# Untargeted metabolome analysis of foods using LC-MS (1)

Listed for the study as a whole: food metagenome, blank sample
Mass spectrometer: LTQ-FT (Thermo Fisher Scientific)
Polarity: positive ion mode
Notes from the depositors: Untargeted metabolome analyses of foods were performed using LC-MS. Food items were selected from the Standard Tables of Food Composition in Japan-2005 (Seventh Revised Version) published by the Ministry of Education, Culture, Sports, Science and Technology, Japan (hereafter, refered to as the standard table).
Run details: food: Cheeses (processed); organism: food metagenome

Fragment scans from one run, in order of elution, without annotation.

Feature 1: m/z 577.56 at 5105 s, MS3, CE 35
219.2399 | 11; 237.2296 | 27; 238.9724 | 43; 247.3685 | 31; 249.2781 | 18; 251.3124 | 9; 265.2427 | 100; 267.1882 | 10; 279.3213 | 8; 289.3734 | 8; 303.0962 | 16; 313.4299 | 14; 485.4949 | 10; 503.4304 | 56

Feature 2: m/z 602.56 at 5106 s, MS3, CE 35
174.3403 | 20; 188.0953 | 29; 238.4479 | 20; 246.3517 | 20; 263.2422 | 83; 264.0039 | 21; 265.3648 | 29; 300.4562 | 100; 319.5192 | 28; 321.3482 | 40; 407.2914 | 45; 482.7389 | 25; 509.9891 | 40; 548.3903 | 28

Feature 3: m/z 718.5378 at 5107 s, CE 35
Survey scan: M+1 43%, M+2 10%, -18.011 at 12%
576.9846 | 19; 577.5849 | 100

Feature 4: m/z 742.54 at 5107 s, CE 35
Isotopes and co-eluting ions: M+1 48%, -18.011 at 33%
601.5335 | 100

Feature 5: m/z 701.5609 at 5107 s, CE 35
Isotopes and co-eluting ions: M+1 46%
337.2548 | 40; 364.3282 | 100; 365.3682 | 45; 391.4417 | 5; 411.4333 | 9; 537.3435 | 4; 552.4565 | 5; 558.5883 | 4; 575.4777 | 7; 576.6879 | 13; 666.0390 | 8; 676.0021 | 5; 682.5339 | 13; 683.5189 | 62

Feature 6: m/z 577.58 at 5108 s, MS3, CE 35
221.2603 | 8; 237.1492 | 44; 239.0846 | 70; 247.0590 | 45; 249.0785 | 7; 265.1913 | 100; 267.1725 | 39; 279.4561 | 7; 293.5897 | 15; 297.3529 | 30; 303.5369 | 15; 321.3057 | 21; 387.3018 | 12

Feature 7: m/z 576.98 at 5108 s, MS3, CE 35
237.3168 | 45; 238.5934 | 16; 239.2727 | 29; 247.3611 | 10; 265.3099 | 100; 266.7713 | 8; 267.4937 | 5; 293.3657 | 5; 303.4398 | 13; 321.3302 | 12; 339.7385 | 6; 340.4301 | 5; 341.6917 | 7; 503.6464 | 19

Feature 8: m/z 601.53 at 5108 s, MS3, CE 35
199.1956 | 100; 247.0967 | 34; 265.3593 | 53; 319.4215 | 28; 375.4158 | 63; 527.7669 | 39

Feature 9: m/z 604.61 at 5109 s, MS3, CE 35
176.9787 | 10; 247.2915 | 45; 248.3745 | 56; 265.2654 | 45; 266.3282 | 100; 320.2708 | 22; 321.4424 | 16; 339.4707 | 28; 340.4789 | 28; 388.2609 | 15; 529.4191 | 27; 530.9947 | 6

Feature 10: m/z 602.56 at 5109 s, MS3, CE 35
191.4604 | 38; 199.2817 | 58; 201.0992 | 59; 219.1341 | 46; 236.2971 | 38; 251.0949 | 40; 263.3543 | 52; 264.3184 | 57; 266.1924 | 45; 273.4591 | 49; 320.2847 | 72; 321.5619 | 40; 342.4870 | 44; 528.5813 | 100

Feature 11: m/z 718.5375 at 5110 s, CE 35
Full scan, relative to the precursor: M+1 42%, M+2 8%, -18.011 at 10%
577.4644 | 100

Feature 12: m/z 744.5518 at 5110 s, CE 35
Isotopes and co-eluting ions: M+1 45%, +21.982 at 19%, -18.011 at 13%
603.7048 | 16; 604.5605 | 100

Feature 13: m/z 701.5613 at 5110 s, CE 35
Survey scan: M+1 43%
275.2689 | 3; 362.3570 | 8; 363.6647 | 9; 364.2936 | 100; 365.3505 | 29; 493.3962 | 3; 576.0718 | 8; 576.7382 | 6; 624.3734 | 3; 635.8464 | 2; 667.3163 | 4; 682.6284 | 6; 683.5073 | 15; 684.4444 | 5

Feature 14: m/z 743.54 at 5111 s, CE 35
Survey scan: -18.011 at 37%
339.4168 | 2; 601.3991 | 15; 602.5379 | 100

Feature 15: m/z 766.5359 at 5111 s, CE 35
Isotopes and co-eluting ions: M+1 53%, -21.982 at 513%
341.3510 | 4; 625.5069 | 100; 626.1461 | 2; 722.6984 | 2; 723.5878 | 5

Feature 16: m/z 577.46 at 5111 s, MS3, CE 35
163.2249 | 7; 173.0797 | 9; 221.2468 | 8; 237.2514 | 49; 239.1314 | 21; 247.2301 | 29; 249.2417 | 8; 265.1698 | 100; 297.6545 | 11; 301.3092 | 11; 313.7438 | 6; 321.7134 | 13; 340.2758 | 12; 503.6260 | 6

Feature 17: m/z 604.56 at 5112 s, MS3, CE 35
178.3073 | 7; 182.1989 | 27; 195.0657 | 10; 221.1341 | 10; 247.1740 | 20; 265.1832 | 79; 266.2578 | 100; 321.3344 | 16; 338.2755 | 15; 339.4019 | 17; 340.7056 | 9; 418.5938 | 12; 529.6434 | 6; 530.8491 | 7

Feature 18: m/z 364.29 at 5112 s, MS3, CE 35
266.3647 | 100; 267.5038 | 4; 315.5844 | 5

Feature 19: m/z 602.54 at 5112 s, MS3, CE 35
176.1966 | 21; 263.2992 | 100; 264.3363 | 76; 265.3359 | 24; 276.4790 | 10; 293.3801 | 22; 301.1027 | 36; 317.1577 | 53

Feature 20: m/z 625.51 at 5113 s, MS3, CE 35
207.1185 | 2; 213.3329 | 4; 239.1813 | 3; 267.2141 | 4; 305.3781 | 5; 313.5081 | 10; 341.4180 | 100; 435.7117 | 4

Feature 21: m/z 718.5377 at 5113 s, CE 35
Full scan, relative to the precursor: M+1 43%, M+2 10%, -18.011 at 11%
576.5620 | 5; 577.5338 | 100

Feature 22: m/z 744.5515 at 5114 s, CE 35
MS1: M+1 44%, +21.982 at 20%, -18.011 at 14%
602.7898 | 20; 603.5731 | 100

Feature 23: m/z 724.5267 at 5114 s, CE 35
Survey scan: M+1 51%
361.3328 | 23; 364.3135 | 100; 390.3112 | 2; 550.5561 | 3; 574.6530 | 2; 583.4075 | 3; 664.6714 | 8; 665.6018 | 5; 705.5865 | 3; 706.4695 | 10

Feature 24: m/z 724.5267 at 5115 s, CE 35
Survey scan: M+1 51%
287.3034 | 3; 362.3470 | 5; 363.1920 | 7; 365.3186 | 32; 366.1431 | 5; 388.3495 | 6; 390.3660 | 100; 409.3255 | 6; 585.5582 | 15; 601.5304 | 69; 605.4774 | 3; 667.4036 | 10; 683.4235 | 3; 708.5325 | 20

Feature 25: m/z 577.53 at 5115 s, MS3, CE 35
199.1282 | 27; 219.4151 | 54; 220.8920 | 36; 237.1501 | 78; 239.1704 | 72; 246.9790 | 56; 249.2649 | 12; 265.1212 | 100; 293.5897 | 37; 313.3015 | 58; 321.4995 | 81; 322.7237 | 32; 503.7194 | 86

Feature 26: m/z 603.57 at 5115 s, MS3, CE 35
187.1429 | 8; 205.2077 | 3; 247.4969 | 15; 265.3409 | 100; 321.3659 | 27; 339.4370 | 39; 374.8598 | 9; 529.6567 | 22

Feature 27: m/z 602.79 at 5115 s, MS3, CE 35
225.5928 | 8; 247.2173 | 20; 265.2329 | 100; 322.7177 | 12; 339.3606 | 5; 349.0538 | 13; 395.6533 | 45; 448.5676 | 4; 529.5330 | 13

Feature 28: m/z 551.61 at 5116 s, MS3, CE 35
193.0727 | 12; 211.3351 | 46; 221.0576 | 24; 239.2411 | 100; 257.1930 | 24; 267.2112 | 59

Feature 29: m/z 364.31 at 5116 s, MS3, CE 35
266.4065 | 100

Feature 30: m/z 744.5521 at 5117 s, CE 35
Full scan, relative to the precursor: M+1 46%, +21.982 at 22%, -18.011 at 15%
601.8353 | 2; 603.1238 | 36; 603.7245 | 100

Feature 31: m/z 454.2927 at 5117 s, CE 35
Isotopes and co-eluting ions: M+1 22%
313.2937 | 40; 393.1176 | 4; 436.1978 | 100

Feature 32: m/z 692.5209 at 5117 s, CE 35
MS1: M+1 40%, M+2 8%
550.9099 | 14; 551.5595 | 100

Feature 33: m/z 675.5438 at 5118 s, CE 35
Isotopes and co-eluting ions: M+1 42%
331.3218 | 18; 421.2615 | 9; 447.1632 | 13; 474.5648 | 16; 492.8873 | 18; 496.3125 | 17; 511.9421 | 13; 530.7693 | 21; 534.3828 | 10; 538.1660 | 8; 570.6122 | 35; 604.1968 | 9; 626.2817 | 11; 657.4523 | 100

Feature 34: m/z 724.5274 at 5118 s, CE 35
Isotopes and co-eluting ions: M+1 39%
361.3851 | 21; 364.3963 | 100; 426.4549 | 2; 438.4266 | 2; 583.5009 | 4; 664.6760 | 7; 706.3893 | 7

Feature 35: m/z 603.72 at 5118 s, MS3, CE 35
177.1227 | 4; 191.2965 | 6; 233.2564 | 9; 247.4186 | 32; 265.2677 | 100; 285.2921 | 9; 312.3790 | 7; 321.5421 | 11; 337.6042 | 11; 339.2981 | 22; 387.6213 | 4; 529.6094 | 19

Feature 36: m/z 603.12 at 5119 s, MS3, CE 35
171.1374 | 8; 173.0756 | 15; 177.1407 | 4; 240.4599 | 5; 247.3801 | 8; 248.1629 | 10; 265.2999 | 100; 320.3101 | 11; 323.3935 | 8; 337.3033 | 12; 339.2079 | 34; 397.3659 | 4; 417.3654 | 4; 511.4938 | 9

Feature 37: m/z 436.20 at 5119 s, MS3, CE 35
148.8367 | 6; 171.0260 | 4; 282.4690 | 15; 291.4596 | 3; 322.0894 | 8; 375.3365 | 12; 393.2151 | 100

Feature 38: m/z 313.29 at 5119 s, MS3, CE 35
86.2251 | 26; 95.1838 | 23; 96.9987 | 16; 102.9660 | 27; 109.1690 | 9; 111.0135 | 34; 123.1756 | 25; 124.7044 | 21; 130.9498 | 22; 137.1503 | 31; 151.2368 | 20; 238.8810 | 100; 257.2929 | 90; 295.3173 | 11

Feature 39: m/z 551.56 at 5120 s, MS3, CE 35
211.0439 | 26; 221.1716 | 34; 237.3939 | 6; 239.1671 | 100; 249.3774 | 25; 267.1330 | 33; 276.2437 | 28; 313.4731 | 9; 323.1542 | 9

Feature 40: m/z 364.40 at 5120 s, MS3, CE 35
240.5179 | 2; 266.3576 | 100

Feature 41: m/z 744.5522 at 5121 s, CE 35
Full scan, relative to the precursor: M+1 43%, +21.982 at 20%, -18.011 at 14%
602.9642 | 10; 603.5898 | 100

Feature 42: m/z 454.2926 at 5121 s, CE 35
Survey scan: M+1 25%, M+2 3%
313.3550 | 39; 393.2125 | 4; 436.1800 | 100

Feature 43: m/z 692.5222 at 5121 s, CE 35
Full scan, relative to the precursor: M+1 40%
551.4635 | 100; 604.8494 | 3; 674.4977 | 2

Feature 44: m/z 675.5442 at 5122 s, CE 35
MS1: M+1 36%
362.3128 | 22; 419.4235 | 4; 470.3703 | 19; 475.2034 | 12; 492.6852 | 3; 515.0217 | 13; 529.1630 | 10; 535.4488 | 10; 552.8901 | 6; 573.2413 | 15; 598.3245 | 7; 604.6618 | 8; 615.1332 | 12; 657.4641 | 100

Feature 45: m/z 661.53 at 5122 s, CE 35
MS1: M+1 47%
184.0774 | 55; 235.1698 | 8; 252.7128 | 10; 376.9399 | 50; 385.3241 | 15; 478.1218 | 16; 489.4335 | 26; 491.2494 | 17; 492.4362 | 19; 500.5663 | 12; 520.0895 | 11; 573.6073 | 35; 643.4077 | 100; 645.7916 | 43

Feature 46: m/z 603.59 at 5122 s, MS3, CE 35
177.4313 | 6; 246.8314 | 10; 265.3520 | 100; 266.2372 | 12; 321.3688 | 34; 323.0496 | 10; 339.4583 | 14; 486.5709 | 4; 511.5959 | 8; 547.1711 | 4

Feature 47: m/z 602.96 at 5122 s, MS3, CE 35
179.2694 | 6; 215.2785 | 6; 223.2720 | 3; 247.2825 | 29; 265.2362 | 100; 301.2714 | 3; 320.4284 | 8; 321.2769 | 5; 323.3033 | 9; 339.4711 | 42; 418.2631 | 17; 529.4580 | 43; 547.6683 | 11; 585.8448 | 3

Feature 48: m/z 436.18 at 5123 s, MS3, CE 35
282.4659 | 7; 313.3111 | 5; 393.2186 | 100; 418.4157 | 13

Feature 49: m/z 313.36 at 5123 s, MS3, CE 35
95.1501 | 29; 96.8095 | 15; 99.0431 | 15; 108.9581 | 15; 111.1899 | 6; 123.1415 | 64; 136.8693 | 41; 143.7383 | 43; 167.1701 | 25; 171.5079 | 34; 219.1170 | 28; 239.1151 | 45; 257.3605 | 100

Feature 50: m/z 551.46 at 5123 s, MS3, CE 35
209.8586 | 100; 239.2304 | 66; 249.1868 | 71; 267.3228 | 62

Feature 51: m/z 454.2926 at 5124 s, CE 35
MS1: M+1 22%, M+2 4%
313.3080 | 43; 393.2614 | 5; 436.1659 | 100

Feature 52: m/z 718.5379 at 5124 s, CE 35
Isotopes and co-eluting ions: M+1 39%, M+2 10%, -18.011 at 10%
577.5698 | 100; 578.6205 | 79

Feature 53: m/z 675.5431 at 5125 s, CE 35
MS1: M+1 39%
337.2068 | 32; 351.4356 | 20; 364.1788 | 50; 419.9532 | 27; 506.6511 | 10; 515.7812 | 29; 587.5894 | 20; 609.2479 | 43; 630.6943 | 58; 634.3500 | 13; 637.4930 | 17; 639.1022 | 42; 657.5554 | 100; 666.1157 | 56

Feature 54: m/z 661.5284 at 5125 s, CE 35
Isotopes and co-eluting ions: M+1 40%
331.1857 | 11; 337.3265 | 12; 421.4117 | 10; 441.2331 | 7; 489.5350 | 5; 499.3121 | 13; 523.5484 | 16; 573.6379 | 24; 584.1483 | 18; 615.1588 | 15; 616.6105 | 27; 617.3318 | 20; 618.7786 | 36; 643.5176 | 100

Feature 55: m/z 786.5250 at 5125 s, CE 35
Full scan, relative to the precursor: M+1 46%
592.0507 | 2; 601.4982 | 100; 732.2525 | 2; 750.4658 | 4

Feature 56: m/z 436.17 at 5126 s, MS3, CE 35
282.4637 | 12; 288.3844 | 2; 393.2144 | 100; 417.4058 | 2; 418.3567 | 12

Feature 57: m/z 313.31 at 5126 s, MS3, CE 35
95.0000 | 14; 97.0433 | 5; 102.8766 | 5; 109.1301 | 26; 110.9355 | 13; 117.1277 | 5; 124.5409 | 15; 137.0098 | 30; 151.2360 | 15; 155.0738 | 7; 164.9121 | 9; 215.0050 | 4; 239.1443 | 50; 257.2675 | 100

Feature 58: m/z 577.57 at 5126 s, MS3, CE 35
191.1841 | 6; 219.1911 | 9; 220.8669 | 9; 237.3304 | 27; 238.7724 | 11; 239.4249 | 7; 247.2563 | 31; 248.2395 | 8; 265.1855 | 100; 267.2904 | 12; 321.4780 | 22; 323.3829 | 12; 337.3703 | 7; 503.4180 | 58

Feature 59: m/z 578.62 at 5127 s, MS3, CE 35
173.1396 | 16; 209.2565 | 16; 219.4248 | 17; 221.1995 | 22; 227.6650 | 19; 237.1434 | 8; 240.0710 | 18; 247.0838 | 25; 248.0907 | 54; 252.2002 | 21; 265.3619 | 82; 266.3340 | 100; 322.4927 | 20; 405.6960 | 17

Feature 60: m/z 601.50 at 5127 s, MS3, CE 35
189.3024 | 64; 229.4914 | 39; 243.4193 | 17; 263.2713 | 35; 265.2493 | 100; 281.4049 | 11; 314.4651 | 19; 317.4339 | 50; 319.1844 | 100; 341.3544 | 36; 345.6101 | 9

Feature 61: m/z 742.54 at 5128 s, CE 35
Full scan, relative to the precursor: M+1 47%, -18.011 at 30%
601.5986 | 100

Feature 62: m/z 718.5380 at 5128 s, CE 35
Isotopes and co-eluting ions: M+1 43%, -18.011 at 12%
577.5550 | 100; 578.5707 | 54

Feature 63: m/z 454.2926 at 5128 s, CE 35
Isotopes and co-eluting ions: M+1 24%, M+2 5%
313.2557 | 41; 314.3646 | 41; 393.1594 | 3; 394.2348 | 4; 436.1985 | 100; 437.1541 | 89

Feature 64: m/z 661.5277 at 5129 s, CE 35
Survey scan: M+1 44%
184.0943 | 8; 323.3636 | 12; 363.3182 | 7; 372.9786 | 9; 411.4311 | 12; 442.0353 | 16; 499.8889 | 9; 515.6055 | 18; 544.1304 | 14; 584.5541 | 42; 590.3516 | 17; 601.8709 | 9; 643.5014 | 100; 645.5972 | 13

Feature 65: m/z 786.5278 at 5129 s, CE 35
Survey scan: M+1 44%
601.5400 | 100; 768.2798 | 5

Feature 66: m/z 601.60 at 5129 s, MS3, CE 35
185.2296 | 7; 187.2911 | 8; 191.2569 | 23; 247.4502 | 6; 263.2800 | 33; 265.4404 | 100; 319.4585 | 58; 321.4578 | 12; 337.3707 | 9; 373.5269 | 5; 413.6807 | 32; 499.5392 | 7; 510.0253 | 8; 527.7755 | 20

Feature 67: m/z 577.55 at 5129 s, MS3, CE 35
219.4600 | 57; 237.1628 | 74; 238.8278 | 34; 247.3429 | 95; 265.1824 | 100; 321.3674 | 34; 391.5073 | 22; 503.5129 | 72

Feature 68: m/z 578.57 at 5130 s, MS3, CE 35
177.2599 | 9; 179.1792 | 6; 220.8652 | 21; 237.3111 | 28; 238.5870 | 46; 239.3885 | 31; 247.1927 | 24; 248.6074 | 16; 265.3086 | 100; 266.1064 | 15; 267.4069 | 15; 297.4948 | 8; 321.4605 | 31; 503.6468 | 9

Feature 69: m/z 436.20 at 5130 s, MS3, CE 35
282.3834 | 6; 393.1331 | 100; 393.8336 | 5; 418.4537 | 7

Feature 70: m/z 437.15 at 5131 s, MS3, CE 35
190.8838 | 3; 283.3906 | 14; 314.1700 | 14; 383.3782 | 7; 390.3784 | 4; 393.2309 | 100; 394.2856 | 89; 418.5049 | 5; 419.5306 | 12

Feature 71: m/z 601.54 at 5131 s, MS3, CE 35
193.2713 | 66; 317.5178 | 100

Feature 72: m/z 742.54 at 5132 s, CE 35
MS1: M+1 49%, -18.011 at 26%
601.5027 | 100

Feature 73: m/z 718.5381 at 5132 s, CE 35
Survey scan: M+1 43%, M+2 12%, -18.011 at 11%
577.5826 | 100; 578.5754 | 17

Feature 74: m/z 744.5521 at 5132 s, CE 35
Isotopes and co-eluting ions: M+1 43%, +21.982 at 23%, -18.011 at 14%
602.7819 | 4; 603.6502 | 43; 604.5926 | 100; 728.1048 | 5

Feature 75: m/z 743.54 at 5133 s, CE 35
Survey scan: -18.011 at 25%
601.5870 | 11; 602.6296 | 100; 728.3443 | 3

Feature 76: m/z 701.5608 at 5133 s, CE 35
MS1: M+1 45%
337.2940 | 15; 364.3873 | 100; 365.3026 | 20; 388.2703 | 3; 390.4385 | 4; 448.2338 | 3; 536.7687 | 3; 575.6085 | 4; 576.4283 | 2; 606.3467 | 4; 683.7081 | 38

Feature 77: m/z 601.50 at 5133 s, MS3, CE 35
177.2311 | 29; 210.8030 | 35; 245.1042 | 46; 263.3701 | 46; 265.0540 | 100; 283.7211 | 24; 285.2054 | 20; 289.1974 | 44; 317.5120 | 20; 319.3982 | 49; 339.4950 | 57; 435.4511 | 21; 509.3469 | 21; 509.9579 | 45

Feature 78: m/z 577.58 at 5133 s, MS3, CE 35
177.1964 | 6; 205.1064 | 20; 209.3540 | 24; 221.0737 | 14; 237.1907 | 68; 239.2050 | 91; 245.2974 | 8; 247.4732 | 24; 265.3876 | 100; 267.0226 | 56; 295.3589 | 7; 321.4218 | 21; 503.4977 | 21

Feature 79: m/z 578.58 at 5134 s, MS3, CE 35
191.0067 | 16; 219.2725 | 20; 237.1772 | 16; 239.1198 | 17; 247.3015 | 14; 247.9779 | 12; 249.2254 | 10; 265.4091 | 100; 266.4617 | 45; 296.4615 | 16; 321.2089 | 27; 322.4841 | 21; 489.3614 | 15; 504.4759 | 23

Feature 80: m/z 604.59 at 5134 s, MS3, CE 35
177.1236 | 9; 223.1935 | 25; 237.3776 | 19; 247.4162 | 40; 248.4099 | 15; 265.3522 | 55; 266.1997 | 26; 307.3908 | 13; 320.7414 | 25; 321.4258 | 18; 322.3643 | 45; 339.7372 | 100; 340.6469 | 16

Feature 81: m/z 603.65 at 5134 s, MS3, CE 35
265.7050 | 100; 321.3660 | 15; 418.8230 | 5; 511.7076 | 17

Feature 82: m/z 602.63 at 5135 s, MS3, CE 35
219.2586 | 39; 222.0613 | 49; 245.4671 | 55; 246.2936 | 64; 263.2420 | 92; 265.0783 | 44; 266.4173 | 40; 278.1454 | 32; 317.5458 | 39; 320.4294 | 66; 327.6315 | 43; 339.2781 | 100; 340.4580 | 43; 528.5197 | 30

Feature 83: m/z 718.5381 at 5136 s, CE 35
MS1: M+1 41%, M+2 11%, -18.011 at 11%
576.6649 | 10; 577.5427 | 100

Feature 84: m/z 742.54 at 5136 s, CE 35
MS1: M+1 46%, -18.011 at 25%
601.5359 | 100

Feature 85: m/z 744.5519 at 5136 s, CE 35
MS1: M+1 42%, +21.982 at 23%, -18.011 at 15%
603.7307 | 40; 604.6658 | 100

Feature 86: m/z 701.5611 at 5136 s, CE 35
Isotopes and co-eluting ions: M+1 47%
266.3282 | 37; 337.1772 | 6; 338.3058 | 11; 364.3110 | 100; 365.3477 | 76; 426.7455 | 5; 492.3638 | 8; 547.7211 | 5; 559.9448 | 20; 570.3143 | 5; 576.3660 | 11; 635.0391 | 14; 683.3707 | 43; 684.1017 | 5

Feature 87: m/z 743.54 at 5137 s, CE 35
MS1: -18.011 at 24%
601.6683 | 18; 602.5867 | 100

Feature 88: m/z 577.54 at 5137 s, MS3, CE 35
173.3849 | 5; 191.0195 | 8; 237.2195 | 27; 239.0627 | 14; 247.1925 | 18; 259.2689 | 6; 265.2787 | 100; 267.1678 | 38; 293.3051 | 11; 312.4017 | 9; 313.5419 | 8; 321.4179 | 32; 466.8278 | 5; 503.6641 | 36

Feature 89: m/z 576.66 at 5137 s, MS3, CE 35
263.9306 | 70; 265.1963 | 100; 266.4249 | 99; 285.3682 | 39; 303.3514 | 72

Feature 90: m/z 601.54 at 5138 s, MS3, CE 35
187.2350 | 17; 191.3558 | 10; 195.1030 | 19; 203.1989 | 10; 245.1620 | 39; 247.1266 | 41; 263.1954 | 63; 265.3396 | 100; 271.0673 | 10; 319.3818 | 26; 337.3495 | 36; 339.2786 | 46; 341.4053 | 13; 527.6405 | 55

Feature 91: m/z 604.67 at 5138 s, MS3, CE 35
185.2757 | 3; 204.8539 | 5; 224.0799 | 7; 247.4241 | 7; 248.5770 | 3; 265.1074 | 100; 266.1835 | 91; 321.3886 | 19; 322.4281 | 21; 339.4335 | 55; 430.8079 | 4; 530.5807 | 31; 541.3999 | 5
